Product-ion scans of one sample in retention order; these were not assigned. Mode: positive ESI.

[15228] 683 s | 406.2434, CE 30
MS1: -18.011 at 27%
# ++++ > 70 %
55.0505 141.4269 219.0123 225.7187

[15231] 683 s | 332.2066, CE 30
# ++++ > 70 %
56.4369 112.1528 116.8404 163.8427 217.6175 227.6863

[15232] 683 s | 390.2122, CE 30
# ++++ > 70 %
149.0231
# ++ 10–30 %
57.0699 111.1456 121.0789 140.8425 149.9210

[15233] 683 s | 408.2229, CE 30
# ++++ > 70 %
61.6477 65.7531 282.6455 334.2707 388.1115

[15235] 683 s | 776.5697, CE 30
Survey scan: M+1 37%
# ++++ > 70 %
184.0732
# ++ 10–30 %
146.9811 623.5021
# + ≤ 10 %
86.0967 166.0725 504.3446 603.5331 609.5010 709.4736

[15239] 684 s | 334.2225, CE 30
# ++++ > 70 %
97.0646
# +++ 30–70 %
108.9085 123.0800 133.0737 193.0037

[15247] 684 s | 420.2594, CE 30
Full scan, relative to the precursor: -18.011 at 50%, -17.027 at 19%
# ++++ > 70 %
54.0084 63.2545 108.3128 213.5914 253.7050

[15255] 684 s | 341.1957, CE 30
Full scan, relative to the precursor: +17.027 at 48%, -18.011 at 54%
# ++++ > 70 %
67.9420 90.9011 198.9799 330.7880

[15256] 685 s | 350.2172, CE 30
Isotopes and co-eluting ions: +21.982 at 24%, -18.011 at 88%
# ++++ > 70 %
61.8865 88.5912 257.1635

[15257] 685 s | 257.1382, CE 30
# ++++ > 70 %
81.0416

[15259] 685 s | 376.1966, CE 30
# ++++ > 70 %
54.0986 70.6839 79.7339 97.0645 188.6476 214.9913 291.0750

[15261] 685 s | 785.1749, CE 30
# ++++ > 70 %
184.0733
# + ≤ 10 %
86.0962 124.9997 185.0765

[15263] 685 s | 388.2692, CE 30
# ++++ > 70 %
88.1120
# +++ 30–70 %
55.0453 66.9059 347.7731 358.2419

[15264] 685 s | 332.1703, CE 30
# ++++ > 70 %
52.9328 53.0324 71.0219 152.8756

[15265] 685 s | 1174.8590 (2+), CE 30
# ++++ > 70 %
184.0736
# ++ 10–30 %
179.8369 189.1463 293.3816 2284.9116

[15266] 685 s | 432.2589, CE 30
# ++++ > 70 %
88.1120
# +++ 30–70 %
56.5031 75.9160 101.8399 125.3975 137.0121

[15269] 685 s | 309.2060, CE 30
# ++++ > 70 %
52.6090 81.4941 91.0879 92.9282 123.0817

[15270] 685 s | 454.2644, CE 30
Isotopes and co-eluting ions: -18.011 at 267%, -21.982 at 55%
# ++++ > 70 %
66.0838 74.7839 86.0073 162.0628 204.4939 277.5532

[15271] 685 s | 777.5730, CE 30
# ++++ > 70 %
184.0733
# +++ 30–70 %
637.5191
# ++ 10–30 %
95.0850 146.9819 153.2007 353.3052 504.3423 604.5448
# + ≤ 10 %
317.1015 521.5447

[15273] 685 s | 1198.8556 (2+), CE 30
# ++++ > 70 %
623.5013 747.4885 806.5638
# +++ 30–70 %
807.5685
# ++ 10–30 %
184.0733 456.9660 624.5070 721.1516 1373.9161 1468.5854

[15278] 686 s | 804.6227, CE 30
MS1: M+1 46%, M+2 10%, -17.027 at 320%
# ++++ > 70 %
184.0731
# + ≤ 10 %
86.0961 110.8553 239.7673 459.7639 502.3350 746.5726

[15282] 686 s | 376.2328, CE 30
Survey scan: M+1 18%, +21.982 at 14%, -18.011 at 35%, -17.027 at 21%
# ++++ > 70 %
85.2142 156.5919 264.0102 373.5629

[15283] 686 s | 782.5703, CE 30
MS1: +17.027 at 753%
# ++++ > 70 %
184.0730
# + ≤ 10 %
125.4193 146.9814 148.6553 169.4239 209.1579

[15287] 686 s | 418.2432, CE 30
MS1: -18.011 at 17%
# ++++ > 70 %
51.6227 88.1118 115.5022 384.4048

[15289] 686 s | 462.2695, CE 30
# ++++ > 70 %
65.1510 452.2725 456.1770

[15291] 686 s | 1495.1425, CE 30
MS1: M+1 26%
# ++++ > 70 %
184.0732
# ++ 10–30 %
185.0772
# + ≤ 10 %
186.0780 196.2014 622.4932 623.4965 747.5624 748.5845 806.5698 1471.3481

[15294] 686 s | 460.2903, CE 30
# ++++ > 70 %
159.0653 383.3128
# +++ 30–70 %
72.9219 280.8127

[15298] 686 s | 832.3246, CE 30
# ++++ > 70 %
184.0729
# ++ 10–30 %
107.0763 114.0702 142.0304 146.9820 525.0436 552.5384

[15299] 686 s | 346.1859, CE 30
# ++++ > 70 %
67.9640 84.9613 113.0597 115.9954 117.8869 190.2394 209.9533 222.0816 312.3553 322.0980

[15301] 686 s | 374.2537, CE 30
# ++++ > 70 %
88.1118 171.3901

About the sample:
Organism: Caenorhabditis elegans
MS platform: Thermo Orbitrap ID-X Tribrid
This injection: time: day 1 adult; method: positive mode lipidomics, C18; genotype: osm-8(dr170) ptr-23(dr180) double mutant; medium: NGM plates with OP50, 51 mM NaCl; material: whole worms (day 1 adults); chromatography: Reversed phase; Thermo Accucore Vanquish C18+ UHPLC (100 x 2.1mm, 1.5um)
Project: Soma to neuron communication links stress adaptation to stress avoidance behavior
